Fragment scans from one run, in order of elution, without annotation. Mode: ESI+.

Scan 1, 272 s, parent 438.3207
peak_mz | INTENSITY
--- | ---
123.113 | 49
149.132 | 45
195.138 | 86
202.112 | 44
298.198 | 518
299.203 | 138
338.188 | 86
338.232 | 1000
339.232 | 254
340.236 | 49
438.321 | 935

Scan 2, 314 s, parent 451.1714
peak_mz | INTENSITY
--- | ---
133.065 | 138
451.175 | 1000

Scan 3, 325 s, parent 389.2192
peak_mz | INTENSITY
--- | ---
389.155 | 24
389.220 | 1000

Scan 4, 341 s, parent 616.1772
peak_mz | INTENSITY
--- | ---
498.151 | 12
543.146 | 6
555.168 | 22
556.170 | 9
557.163 | 317
558.167 | 123
559.169 | 25
614.182 | 74
616.177 | 1000

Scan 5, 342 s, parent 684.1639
peak_mz | INTENSITY
--- | ---
319.079 | 48
437.193 | 615
438.196 | 192
453.159 | 191
453.659 | 87
498.149 | 85
521.139 | 546
522.145 | 245
539.144 | 60
540.143 | 54
550.176 | 47
579.146 | 59
594.171 | 520
595.174 | 176
612.170 | 136
613.186 | 78
616.174 | 47
638.163 | 54
654.164 | 73
656.169 | 1000
657.173 | 496
658.179 | 65

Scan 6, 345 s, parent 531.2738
peak_mz | INTENSITY
--- | ---
107.085 | 21
118.086 | 38
119.085 | 1000
120.089 | 107
133.064 | 135
135.080 | 68
263.125 | 82

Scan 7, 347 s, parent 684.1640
peak_mz | INTENSITY
--- | ---
437.192 | 157
438.196 | 56
498.147 | 78
499.159 | 45
519.144 | 41
521.139 | 509
522.143 | 199
535.152 | 45
539.154 | 62
550.183 | 41
579.142 | 98
593.166 | 42
594.169 | 521
595.172 | 231
596.173 | 62
612.179 | 125
613.184 | 50
638.159 | 57
654.170 | 89
656.171 | 1000
657.173 | 441
658.179 | 111

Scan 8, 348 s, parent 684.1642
peak_mz | INTENSITY
--- | ---
437.193 | 185
438.196 | 47
498.152 | 75
519.139 | 44
521.140 | 416
522.143 | 206
523.144 | 35
539.149 | 60
540.156 | 44
550.181 | 49
579.146 | 79
592.171 | 46
593.165 | 33
594.169 | 508
595.174 | 228
612.179 | 187
613.185 | 56
638.152 | 57
654.178 | 82
656.170 | 1000
657.174 | 386
658.174 | 98

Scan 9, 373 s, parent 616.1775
peak_mz | INTENSITY
--- | ---
475.992 | 8
477.986 | 9
498.153 | 10
540.003 | 23
543.153 | 10
555.169 | 25
556.168 | 10
557.164 | 317
558.013 | 9
558.166 | 117
559.171 | 20
572.155 | 15
614.183 | 78
616.178 | 1000

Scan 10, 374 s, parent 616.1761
peak_mz | INTENSITY
--- | ---
104.107 | 7
415.973 | 6
437.204 | 8
455.982 | 5
475.993 | 8
477.982 | 8
498.147 | 10
540.003 | 23
543.153 | 8
555.166 | 25
556.167 | 6
557.071 | 7
557.162 | 245
558.015 | 12
558.167 | 109
559.170 | 22
572.153 | 15
573.153 | 8
614.107 | 5
614.182 | 62
616.177 | 1000

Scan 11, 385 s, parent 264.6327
peak_mz | INTENSITY
--- | ---
86.100 | 135
104.107 | 703
112.990 | 216
118.920 | 115
124.999 | 145
131.002 | 285
136.931 | 335
149.012 | 210
154.942 | 358
162.947 | 197
172.951 | 210
180.958 | 277
184.045 | 83
184.074 | 1000
190.961 | 353
198.968 | 299
216.979 | 281
228.976 | 164
258.034 | 106

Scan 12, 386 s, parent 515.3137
peak_mz | INTENSITY
--- | ---
86.098 | 77
104.108 | 460
105.110 | 23
146.982 | 194
164.992 | 23
184.073 | 51
313.273 | 241
314.278 | 41
415.224 | 23
459.249 | 1000
460.252 | 155
478.331 | 49
515.315 | 38

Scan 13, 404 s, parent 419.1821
peak_mz | INTENSITY
--- | ---
146.983 | 89
184.074 | 36
221.055 | 87
285.105 | 36
321.143 | 114
341.181 | 58
359.188 | 47
377.196 | 58
416.303 | 36
419.182 | 1000

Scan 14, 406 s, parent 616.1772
peak_mz | INTENSITY
--- | ---
184.070 | 62
373.962 | 34
393.970 | 44
411.176 | 25
413.973 | 59
415.971 | 37
433.294 | 44
455.988 | 61
475.995 | 59
477.991 | 104
540.003 | 140
557.162 | 220
557.284 | 47
558.015 | 110
558.161 | 104
559.182 | 32
614.182 | 67
614.329 | 39
614.384 | 28
616.177 | 1000

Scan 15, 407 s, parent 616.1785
peak_mz | INTENSITY
--- | ---
184.072 | 49
331.954 | 45
393.966 | 57
411.302 | 46
413.975 | 36
433.292 | 125
455.986 | 41
475.991 | 50
477.988 | 79
478.990 | 28
540.004 | 213
557.041 | 27
557.160 | 357
557.279 | 69
558.013 | 122
558.168 | 132
558.295 | 46
614.178 | 61
614.339 | 33
616.175 | 1000

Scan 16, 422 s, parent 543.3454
peak_mz | INTENSITY
--- | ---
86.098 | 59
104.107 | 409
146.981 | 170
184.072 | 23
341.304 | 183
342.305 | 32
443.252 | 22
487.279 | 1000
488.283 | 151
506.359 | 47
513.808 | 23
543.346 | 46

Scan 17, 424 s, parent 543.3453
peak_mz | INTENSITY
--- | ---
86.098 | 54
104.108 | 385
105.111 | 23
146.981 | 172
341.304 | 187
342.307 | 23
443.252 | 32
487.279 | 1000
488.284 | 176
506.361 | 30
543.345 | 33

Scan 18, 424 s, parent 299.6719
peak_mz | INTENSITY
--- | ---
86.099 | 219
104.108 | 480
109.100 | 88
112.991 | 269
118.919 | 109
124.997 | 158
131.001 | 230
136.931 | 199
139.031 | 144
149.010 | 143
154.942 | 212
167.019 | 110
172.954 | 229
180.956 | 151
184.072 | 1000
190.963 | 263
198.967 | 134
210.970 | 99
216.976 | 344
228.977 | 280
240.098 | 91

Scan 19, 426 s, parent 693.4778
peak_mz | INTENSITY
--- | ---
86.096 | 14
146.986 | 12
155.012 | 11
184.072 | 238
185.078 | 19
511.361 | 18
549.490 | 18
550.493 | 11
691.464 | 14
693.477 | 1000

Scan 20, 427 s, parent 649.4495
peak_mz | INTENSITY
--- | ---
104.107 | 9
184.072 | 172
590.170 | 9
618.153 | 8
633.176 | 14
646.400 | 8
647.197 | 33
647.387 | 8
647.697 | 21
649.450 | 1000

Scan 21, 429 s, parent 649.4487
peak_mz | INTENSITY
--- | ---
104.107 | 36
184.072 | 474
463.295 | 27
511.361 | 32
587.302 | 42
590.162 | 28
618.173 | 31
633.185 | 63
634.178 | 32
646.388 | 27
647.191 | 91
647.399 | 30
647.696 | 89
649.449 | 1000

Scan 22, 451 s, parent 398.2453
peak_mz | INTENSITY
--- | ---
86.097 | 34
125.001 | 35
184.071 | 114
255.999 | 29
329.200 | 32
337.203 | 177
398.246 | 1000

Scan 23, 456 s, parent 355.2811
peak_mz | INTENSITY
--- | ---
86.098 | 39
125.000 | 43
184.071 | 152
185.070 | 46
264.266 | 75
265.268 | 107
335.191 | 33
355.281 | 1000

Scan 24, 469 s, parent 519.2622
peak_mz | INTENSITY
--- | ---
184.075 | 64
251.044 | 21
307.112 | 78
343.190 | 22
363.174 | 103
371.271 | 34
420.245 | 21
473.298 | 38
475.217 | 21
475.335 | 34
516.287 | 23
517.364 | 24
519.261 | 1000

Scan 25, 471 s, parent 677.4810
peak_mz | INTENSITY
--- | ---
184.072 | 181
677.483 | 1000

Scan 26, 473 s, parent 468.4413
peak_mz | INTENSITY
--- | ---
85.066 | 35
102.092 | 103
123.115 | 37
140.067 | 125
311.293 | 498
312.296 | 122
328.324 | 195
329.328 | 41
368.351 | 1000
369.356 | 377
370.362 | 56
466.531 | 50
468.441 | 528

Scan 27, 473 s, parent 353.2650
peak_mz | INTENSITY
--- | ---
86.097 | 133
124.999 | 232
184.074 | 1000
185.078 | 44
264.266 | 639
265.272 | 243

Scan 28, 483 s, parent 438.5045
peak_mz | INTENSITY
--- | ---
128.072 | 64
184.069 | 37
357.235 | 25
387.195 | 26
436.258 | 25
438.503 | 1000

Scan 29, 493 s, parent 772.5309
peak_mz | INTENSITY
--- | ---
86.098 | 28
120.966 | 85
146.000 | 49
164.008 | 198
184.073 | 1000
185.076 | 105
226.952 | 34
385.274 | 185
386.279 | 63
389.306 | 63
463.221 | 52
609.524 | 45
628.538 | 30
629.486 | 29
629.548 | 28
631.507 | 98
729.482 | 181
730.489 | 83
731.492 | 45
769.499 | 99
770.496 | 45
772.526 | 207

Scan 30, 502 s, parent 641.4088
peak_mz | INTENSITY
--- | ---
301.212 | 15
638.391 | 32
639.394 | 184
641.410 | 1000

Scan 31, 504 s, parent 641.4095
peak_mz | INTENSITY
--- | ---
556.357 | 14
639.392 | 219
641.409 | 1000

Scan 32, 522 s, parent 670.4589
peak_mz | INTENSITY
--- | ---
184.071 | 39
311.258 | 154
364.266 | 20
667.420 | 33
670.458 | 1000

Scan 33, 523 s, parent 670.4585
peak_mz | INTENSITY
--- | ---
184.073 | 24
279.267 | 14
311.258 | 67
447.289 | 16
533.495 | 16
563.370 | 15
667.430 | 26
668.421 | 22
670.459 | 1000

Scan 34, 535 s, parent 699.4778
peak_mz | INTENSITY
--- | ---
164.007 | 24
184.073 | 712
185.077 | 31
279.266 | 36
311.253 | 27
311.292 | 76
337.273 | 295
338.277 | 73
339.284 | 33
364.259 | 57
559.515 | 24
653.445 | 23
697.476 | 28
699.481 | 1000

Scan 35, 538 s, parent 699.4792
peak_mz | INTENSITY
--- | ---
95.088 | 38
117.092 | 21
125.002 | 26
135.116 | 22
184.073 | 989
266.289 | 23
279.268 | 75
311.259 | 32
311.293 | 45
313.272 | 37
337.273 | 591
338.278 | 96
339.288 | 48
364.259 | 74
389.255 | 27
559.504 | 40
699.480 | 1000

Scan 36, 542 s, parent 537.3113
peak_mz | INTENSITY
--- | ---
534.318 | 59
535.314 | 29
537.313 | 1000

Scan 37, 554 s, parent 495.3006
peak_mz | INTENSITY
--- | ---
90.979 | 8
158.960 | 8
184.072 | 11
242.288 | 10
495.301 | 1000

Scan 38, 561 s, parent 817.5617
peak_mz | INTENSITY
--- | ---
86.098 | 31
120.967 | 28
146.981 | 84
164.008 | 95
184.073 | 1000
185.075 | 70
621.484 | 33
637.483 | 41
651.537 | 31
673.517 | 80
674.524 | 38
675.531 | 49
754.539 | 39
761.473 | 48
771.498 | 61
772.501 | 43
773.504 | 40
804.557 | 60
805.559 | 29
814.533 | 69
815.547 | 106
816.042 | 41

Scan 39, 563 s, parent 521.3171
peak_mz | INTENSITY
--- | ---
481.296 | 45
521.317 | 1000

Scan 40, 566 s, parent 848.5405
peak_mz | INTENSITY
--- | ---
146.981 | 264
184.073 | 125
208.000 | 26
575.506 | 97
576.507 | 32
597.492 | 198
598.490 | 73
599.498 | 26
663.506 | 53
721.481 | 358
722.484 | 166
723.494 | 42
780.429 | 29
780.554 | 1000
781.558 | 544
782.562 | 144
783.574 | 29
787.488 | 31
789.510 | 26
791.471 | 27
846.545 | 61
848.551 | 38

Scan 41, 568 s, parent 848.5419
peak_mz | INTENSITY
--- | ---
86.099 | 39
146.981 | 371
164.993 | 35
184.073 | 85
575.508 | 90
576.501 | 36
597.490 | 244
598.492 | 86
663.499 | 32
665.512 | 34
667.472 | 52
721.480 | 323
722.482 | 175
723.487 | 61
780.433 | 33
780.552 | 1000
781.558 | 486
782.565 | 173
783.566 | 46
787.505 | 36
788.511 | 33
846.575 | 37

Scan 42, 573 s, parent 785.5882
peak_mz | INTENSITY
--- | ---
86.098 | 28
146.982 | 155
164.008 | 30
184.073 | 1000
185.075 | 58
576.508 | 23
577.515 | 45
598.491 | 42
599.497 | 73
600.503 | 20
649.517 | 45
722.484 | 29
723.490 | 82
724.492 | 27
747.497 | 27
781.557 | 31
782.565 | 173
783.571 | 77

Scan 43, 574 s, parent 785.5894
peak_mz | INTENSITY
--- | ---
86.098 | 22
146.981 | 153
164.009 | 30
184.073 | 1000
185.076 | 58
576.509 | 21
577.518 | 40
598.492 | 32
599.497 | 67
600.503 | 22
649.519 | 41
722.481 | 22
723.489 | 81
724.496 | 31
747.494 | 29
781.557 | 25
782.565 | 183
783.570 | 77
785.591 | 25

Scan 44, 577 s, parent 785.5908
peak_mz | INTENSITY
--- | ---
86.098 | 28
146.982 | 132
164.008 | 21
184.073 | 1000
185.076 | 58
577.517 | 30
598.489 | 27
599.497 | 52
649.519 | 29
723.490 | 65
724.497 | 21
782.566 | 117
783.572 | 49
785.587 | 26

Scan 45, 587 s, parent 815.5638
peak_mz | INTENSITY
--- | ---
146.982 | 92
164.006 | 80
167.979 | 31
184.072 | 710
185.077 | 35
207.997 | 45
627.538 | 27
631.510 | 38
637.478 | 28
673.521 | 38
674.523 | 36
675.537 | 41
676.533 | 27
755.501 | 117
756.508 | 41
757.508 | 27
773.513 | 27
780.557 | 38
812.522 | 311
813.526 | 173
813.692 | 26
815.564 | 1000

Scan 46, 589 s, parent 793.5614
peak_mz | INTENSITY
--- | ---
86.098 | 120
120.966 | 365
145.998 | 129
146.981 | 587
164.009 | 822
184.073 | 1000
341.305 | 153
597.485 | 121
605.546 | 135
627.539 | 286
628.540 | 153
649.517 | 826
650.524 | 346
651.533 | 141
653.551 | 551
654.555 | 229
737.472 | 119
747.494 | 500
748.495 | 226
780.555 | 188
790.537 | 829
791.541 | 443

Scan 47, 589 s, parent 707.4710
peak_mz | INTENSITY
--- | ---
158.966 | 47
184.073 | 1000
185.074 | 49
528.472 | 124
652.463 | 114
705.496 | 120
705.552 | 45
707.480 | 301

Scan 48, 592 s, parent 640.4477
peak_mz | INTENSITY
--- | ---
145.100 | 21
638.761 | 39
640.448 | 1000

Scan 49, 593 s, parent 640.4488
peak_mz | INTENSITY
--- | ---
639.088 | 24
639.411 | 44
639.944 | 25
640.447 | 1000
640.947 | 762

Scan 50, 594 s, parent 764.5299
peak_mz | INTENSITY
--- | ---
86.098 | 30
120.966 | 38
125.000 | 29
146.982 | 27
164.008 | 98
184.073 | 1000
185.075 | 105
186.079 | 63
330.283 | 39
337.273 | 42
341.305 | 119
603.535 | 65
623.506 | 162
624.509 | 76
625.518 | 82
626.520 | 40
627.536 | 436
628.538 | 126
723.495 | 46
761.502 | 37
761.597 | 54
762.501 | 102

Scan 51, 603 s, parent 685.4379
peak_mz | INTENSITY
--- | ---
184.073 | 90
682.793 | 293
683.129 | 476
683.461 | 217
683.796 | 159
685.439 | 1000

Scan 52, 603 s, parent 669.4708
peak_mz | INTENSITY
--- | ---
173.154 | 34
226.946 | 58
667.921 | 36
669.471 | 1000

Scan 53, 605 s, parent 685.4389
peak_mz | INTENSITY
--- | ---
184.072 | 69
216.925 | 34
682.435 | 37
682.791 | 234
683.127 | 349
683.463 | 208
683.572 | 26
683.796 | 71
685.438 | 1000

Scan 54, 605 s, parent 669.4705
peak_mz | INTENSITY
--- | ---
158.964 | 24
226.950 | 51
333.202 | 20
666.415 | 19
667.943 | 19
669.470 | 1000

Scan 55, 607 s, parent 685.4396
peak_mz | INTENSITY
--- | ---
184.075 | 68
216.925 | 39
226.952 | 35
682.794 | 368
683.128 | 458
683.463 | 358
683.800 | 114
685.437 | 1000

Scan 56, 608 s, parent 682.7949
peak_mz | INTENSITY
--- | ---
495.268 | 109
551.321 | 71
607.401 | 72
663.466 | 79
679.474 | 129
680.476 | 69
682.793 | 1000

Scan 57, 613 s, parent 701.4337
peak_mz | INTENSITY
--- | ---
86.097 | 57
158.964 | 57
184.072 | 261
226.950 | 200
517.428 | 57
698.142 | 81
698.492 | 221
698.989 | 166
699.502 | 258
701.433 | 1000

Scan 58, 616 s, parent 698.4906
peak_mz | INTENSITY
--- | ---
158.960 | 58
226.951 | 114
311.294 | 88
695.464 | 48
698.489 | 1000

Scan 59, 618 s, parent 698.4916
peak_mz | INTENSITY
--- | ---
90.979 | 32
158.960 | 41
184.070 | 35
226.950 | 75
265.968 | 25
311.300 | 42
695.478 | 25
698.488 | 1000

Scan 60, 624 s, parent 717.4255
peak_mz | INTENSITY
--- | ---
184.073 | 465
193.158 | 95
216.922 | 63
226.954 | 64
441.221 | 75
497.281 | 1000
498.286 | 456
499.297 | 62
573.485 | 52
577.522 | 219
578.511 | 52
660.367 | 50
715.531 | 59
717.430 | 225

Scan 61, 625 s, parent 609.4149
peak_mz | INTENSITY
--- | ---
129.986 | 78
607.524 | 59
609.416 | 1000

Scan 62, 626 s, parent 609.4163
peak_mz | INTENSITY
--- | ---
129.988 | 56
200.946 | 61
609.418 | 1000

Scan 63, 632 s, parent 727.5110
peak_mz | INTENSITY
--- | ---
146.980 | 42
184.073 | 157
226.955 | 50
727.513 | 1000

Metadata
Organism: Mus musculus
Mass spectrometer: impact
Study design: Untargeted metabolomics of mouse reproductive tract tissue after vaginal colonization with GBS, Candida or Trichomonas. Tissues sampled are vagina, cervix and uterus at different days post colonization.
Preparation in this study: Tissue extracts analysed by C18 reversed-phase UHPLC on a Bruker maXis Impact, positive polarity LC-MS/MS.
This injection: method: C18 RP-UHPLC positive maXis Impact; treatment: Candida colonization; material: cervix
